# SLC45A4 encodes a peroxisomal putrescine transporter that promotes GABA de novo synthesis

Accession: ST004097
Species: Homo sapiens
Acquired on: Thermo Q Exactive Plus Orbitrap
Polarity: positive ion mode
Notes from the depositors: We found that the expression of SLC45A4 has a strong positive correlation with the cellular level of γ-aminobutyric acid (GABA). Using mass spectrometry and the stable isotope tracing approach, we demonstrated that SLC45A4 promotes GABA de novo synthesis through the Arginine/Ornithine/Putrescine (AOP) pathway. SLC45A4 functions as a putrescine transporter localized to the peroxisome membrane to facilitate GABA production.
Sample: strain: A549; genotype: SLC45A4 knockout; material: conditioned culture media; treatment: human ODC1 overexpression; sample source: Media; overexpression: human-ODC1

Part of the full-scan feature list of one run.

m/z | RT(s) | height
152.203 | 777 | 7.2e5
129.139 | 777 | 2.1e5
162.907 | 781 | 2.4e5
88.051 | 787 | 3.2e6
419.275 | 929 | 2.4e5
128.954 | 930 | 3.8e5
165.051 | 935 | 8.0e5
152.203 | 937 | 8.1e5
147.169 | 937 | 3.2e5
129.139 | 938 | 2.4e5
151.197 | 939 | 2.2e5
146.165 | 939 | 4.3e6
176.139 | 940 | 2.9e5
106.087 | 941 | 3.6e5
314.181 | 941 | 2.4e5
343.145 | 942 | 7.3e5
209.102 | 942 | 4.0e5
270.155 | 942 | 3.1e5
252.144 | 942 | 3.5e5
182.102 | 942 | 2.6e5
118.087 | 943 | 7.7e6
139.050 | 943 | 3.4e5
208.044 | 943 | 3.3e5
388.254 | 943 | 3.2e5
122.081 | 943 | 1.7e6
130.061 | 943 | 5.9e5
226.129 | 943 | 2.3e5
74.097 | 945 | 1.4e6
188.128 | 947 | 2.4e5
144.040 | 948 | 2.5e5
104.071 | 950 | 6.3e5
186.062 | 950 | 3.3e5
142.948 | 950 | 5.2e5
156.077 | 950 | 4.4e5
116.071 | 950 | 4.1e5
134.081 | 950 | 3.7e5
136.062 | 952 | 4.2e5
87.045 | 969 | 3.9e5
217.107 | 971 | 3.1e5
148.097 | 971 | 2.5e5
312.253 | 989 | 1.2e6
156.040 | 993 | 4.6e5
340.248 | 994 | 4.9e5
132.102 | 998 | 2.8e5
89.060 | 1003 | 3.1e5
327.141 | 1003 | 4.2e5
210.134 | 1003 | 3.1e5
144.982 | 1003 | 5.1e5
131.070 | 1006 | 2.5e5
123.055 | 1006 | 2.7e5
313.257 | 1007 | 2.5e5
151.097 | 1022 | 3.2e6
166.107 | 1022 | 4.9e5
175.097 | 1026 | 2.9e5
300.202 | 1027 | 7.7e5
88.076 | 1032 | 5.4e5
133.097 | 1032 | 2.9e5
344.228 | 1035 | 5.4e5
152.100 | 1039 | 2.2e5
245.150 | 1050 | 2.9e5
133.086 | 1056 | 2.2e5
212.149 | 1061 | 6.6e5
168.123 | 1066 | 1.4e6
228.196 | 1070 | 2.8e5
239.128 | 1073 | 5.0e5
100.076 | 1074 | 3.9e5
388.342 | 1075 | 5.1e5
391.284 | 1075 | 3.8e5
393.298 | 1075 | 2.4e5
371.316 | 1075 | 6.3e5
146.980 | 1075 | 2.4e5
122.097 | 1079 | 1.4e6
419.315 | 1080 | 5.4e5
488.395 | 1080 | 2.2e5
138.091 | 1081 | 4.2e5
383.204 | 1089 | 9.3e5
680.480 | 1101 | 4.7e5
647.459 | 1117 | 5.5e5
310.201 | 1142 | 5.5e5
204.052 | 1146 | 2.8e5
385.090 | 1149 | 2.8e5
203.068 | 1160 | 2.8e5
296.100 | 1160 | 2.8e5
178.123 | 1187 | 3.4e5
102.128 | 1200 | 1.3e6
116.107 | 1202 | 3.4e5
154.072 | 1222 | 3.8e5
88.113 | 1229 | 2.2e6
88.051 | 1240 | 2.3e6
129.102 | 1243 | 4.2e5
115.087 | 1284 | 1.5e6
419.275 | 1296 | 1.0e6
176.139 | 1300 | 4.7e5
